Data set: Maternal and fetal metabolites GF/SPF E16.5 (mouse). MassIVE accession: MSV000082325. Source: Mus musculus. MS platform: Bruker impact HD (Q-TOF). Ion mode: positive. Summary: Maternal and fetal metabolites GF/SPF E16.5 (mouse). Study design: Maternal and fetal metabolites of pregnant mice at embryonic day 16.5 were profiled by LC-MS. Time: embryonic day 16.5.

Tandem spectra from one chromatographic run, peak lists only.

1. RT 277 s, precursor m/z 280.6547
184.0731|1000
178.9884|915
216.9751|809
105.0691|681
113.9659|617
249.9065|617
225.1766|553
123.0783|511
118.9194|489
174.9007|489
239.0028|468
172.0345|447
241.2795|447
257.0122|447
157.9741|426
167.9100|426
212.9816|426
207.0977|404

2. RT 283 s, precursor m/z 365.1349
365.1351|1000
183.1885|182
211.9849|147
243.1046|131
349.2221|127
189.1263|124
279.1492|89
129.0493|81
242.9177|81
232.8394|73
302.1983|73
346.0985|73
239.0714|54

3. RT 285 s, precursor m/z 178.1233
178.1203|1000
119.0451|179
155.9729|91
146.9987|79
135.9259|67

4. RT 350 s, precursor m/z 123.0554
123.0548|1000
111.0088|34

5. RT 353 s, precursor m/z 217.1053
217.1059|1000
151.9447|151
157.0821|93
169.9782|88
192.9641|88
210.9893|85
193.9952|79
177.0038|71
201.0294|66
133.9231|58
154.8937|58
175.1079|38
135.9201|36

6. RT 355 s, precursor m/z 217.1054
217.1047|1000
179.9633|92
113.0231|89
99.0793|81
173.0815|81
190.9505|76
204.8868|76
83.0833|73
172.9842|73
161.2002|57
135.9223|54
193.9689|54
173.9826|38

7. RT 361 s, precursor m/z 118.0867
118.0853|1000
117.0685|139
117.9596|104
118.1231|94
117.9796|49
116.9731|33

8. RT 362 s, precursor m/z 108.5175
87.0071|1000
100.0057|651
98.0144|619
94.0145|540
96.0112|492

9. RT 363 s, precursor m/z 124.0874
124.0899|1000
80.0516|943
96.0438|566
90.0106|264

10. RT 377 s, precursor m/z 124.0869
124.0864|1000
96.0438|104

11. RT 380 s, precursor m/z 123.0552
123.0557|1000
113.9628|50
78.0381|40

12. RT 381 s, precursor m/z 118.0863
118.0853|1000
101.0589|63

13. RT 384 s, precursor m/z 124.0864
124.0867|1000
84.0807|115

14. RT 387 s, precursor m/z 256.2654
153.9611|1000
184.9312|1000
171.1360|937
104.1073|781
195.1326|750
203.9213|625
194.8883|593
196.9234|500
213.2360|469
217.8878|375

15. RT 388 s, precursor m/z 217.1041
217.1049|1000
174.9568|85
192.0019|80
201.0887|75
215.0905|72
176.9519|64
146.9952|59
177.0046|59
200.0901|56
200.9227|45
133.9318|43
138.0547|37

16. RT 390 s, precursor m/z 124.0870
123.0555|1000
124.0866|585
124.0584|472
124.0338|116

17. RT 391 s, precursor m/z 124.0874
124.0872|1000
115.9659|314

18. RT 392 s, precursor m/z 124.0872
123.0558|1000
124.0871|611
124.0427|112
123.9204|40
123.0963|30

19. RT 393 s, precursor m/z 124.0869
124.0872|1000
107.0602|211

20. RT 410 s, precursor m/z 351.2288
351.2334|1000
113.0805|149
349.2002|143
184.9553|120
299.1996|111
194.9245|90
145.1038|87
209.8842|87
348.3765|87
101.0431|82
275.8555|70
213.0614|64
182.8641|61
267.1185|61
293.0893|58
306.1185|55
178.8963|52
175.0590|50

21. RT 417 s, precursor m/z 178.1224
178.1239|1000
83.0892|157
119.0476|142
155.9735|127
121.0803|95
83.0572|83
133.9655|80
112.8768|44

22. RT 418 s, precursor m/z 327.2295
327.2303|1000
221.8694|68
136.0721|65
207.1325|60
94.8578|55
157.0176|50
285.2516|50
195.1156|49
325.1368|42
184.8404|39
284.8130|39
325.2669|39
129.1025|36
325.3250|29
135.1154|23
325.2202|23
324.9759|19

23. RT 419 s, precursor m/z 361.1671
361.1711|1000
359.1684|781
211.0269|475
181.0104|379
197.0401|343
163.9887|320
249.0530|320
142.9989|311
225.0415|311
164.9986|279
223.0279|210
134.1059|201
229.0444|196
155.0030|192
166.9995|192
169.0228|192
110.9762|187
221.0208|178

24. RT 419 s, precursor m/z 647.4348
343.1933|1000
361.2055|392
344.2004|223
362.2098|76
343.1468|38
131.0910|32
322.9681|28
342.9110|27
647.4344|24
143.1073|22
645.3051|22
199.0461|20

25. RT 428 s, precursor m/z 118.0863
118.0854|1000
88.0054|109
92.0299|48

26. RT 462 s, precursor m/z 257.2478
257.2494|1000
85.1011|59
83.0874|49
127.9632|49
173.1486|47
239.1451|46
89.0607|43
123.1170|43
104.9542|41
219.2202|40
81.0681|37
82.9418|37
95.0876|36
121.0937|36
191.9980|36
80.9472|34
107.0829|34
164.0758|34

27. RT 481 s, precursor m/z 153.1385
153.1387|1000
110.9739|104

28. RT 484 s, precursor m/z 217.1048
217.1042|1000
135.9269|131
120.0843|111
175.1134|85
133.9270|79
162.0060|79
192.9613|79
151.9436|66
174.9594|66
117.9597|62
195.9617|59

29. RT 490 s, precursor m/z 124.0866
124.0866|1000
107.0603|135

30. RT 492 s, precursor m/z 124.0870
124.0863|1000
116.9732|113
